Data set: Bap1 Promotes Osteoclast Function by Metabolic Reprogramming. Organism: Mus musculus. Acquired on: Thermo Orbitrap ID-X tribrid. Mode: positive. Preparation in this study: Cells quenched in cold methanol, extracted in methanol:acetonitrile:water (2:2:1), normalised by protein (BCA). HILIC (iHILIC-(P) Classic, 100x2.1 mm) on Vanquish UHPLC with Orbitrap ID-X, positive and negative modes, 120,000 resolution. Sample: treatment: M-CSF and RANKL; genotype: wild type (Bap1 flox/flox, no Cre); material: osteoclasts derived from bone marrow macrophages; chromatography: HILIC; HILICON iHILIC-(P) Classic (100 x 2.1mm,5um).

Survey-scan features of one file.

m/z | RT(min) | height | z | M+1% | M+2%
470.244 | 3.79 | 3.5e4 | - | - | -
545.155 | 3.79 | 2.7e4 | - | - | -
109.076 | 3.79 | 2.3e4 | - | - | -
204.129 | 3.81 | 1.7e5 | - | - | -
137.053 | 3.81 | 1.3e5 | - | - | -
204.131 | 3.81 | 1.3e5 | - | - | -
400.183 | 3.81 | 9.4e4 | - | - | -
270.085 | 3.81 | 8.6e4 | - | - | -
205.120 | 3.81 | 7.1e4 | - | - | -
137.055 | 3.81 | 5.6e4 | - | - | -
634.339 | 3.81 | 5.4e4 | 2 | 82 | -
214.091 | 3.81 | 5.1e4 | - | - | -
204.132 | 3.81 | 4.7e4 | - | - | -
314.146 | 3.81 | 4.6e4 | - | - | -
137.037 | 3.81 | 4.5e4 | - | - | -
92.038 | 3.81 | 3.1e4 | - | - | -
136.997 | 3.81 | 3.1e4 | - | - | -
136.038 | 3.81 | 2.9e4 | - | - | -
204.135 | 3.81 | 2.9e4 | - | - | -
137.007 | 3.81 | 2.4e4 | - | - | -
447.272 | 3.81 | 2.1e4 | - | - | -
67.272 | 3.81 | 1.8e4 | - | - | -
132.104 | 3.84 | 1.4e5 | - | - | -
299.208 | 3.84 | 8.1e4 | - | - | -
94.040 | 3.84 | 7.5e4 | - | - | -
430.389 | 3.84 | 7.3e4 | - | - | -
144.102 | 3.84 | 5.6e4 | - | - | -
336.122 | 3.84 | 4.7e4 | - | - | -
373.062 | 3.84 | 3.5e4 | - | - | -
204.118 | 3.87 | 1.6e5 | - | - | -
428.373 | 3.87 | 1.0e5 | - | - | -
256.300 | 3.87 | 6.5e4 | - | - | -
513.267 | 3.87 | 5.8e4 | - | - | -
161.092 | 3.87 | 5.1e4 | - | - | -
501.303 | 3.87 | 4.7e4 | - | - | -
307.044 | 3.87 | 4.5e4 | - | - | -
164.092 | 3.87 | 3.6e4 | - | - | -
173.479 | 3.90 | 1.3e5 | - | - | -
469.241 | 3.90 | 1.3e5 | - | - | -
498.340 | 3.90 | 1.0e5 | - | - | -
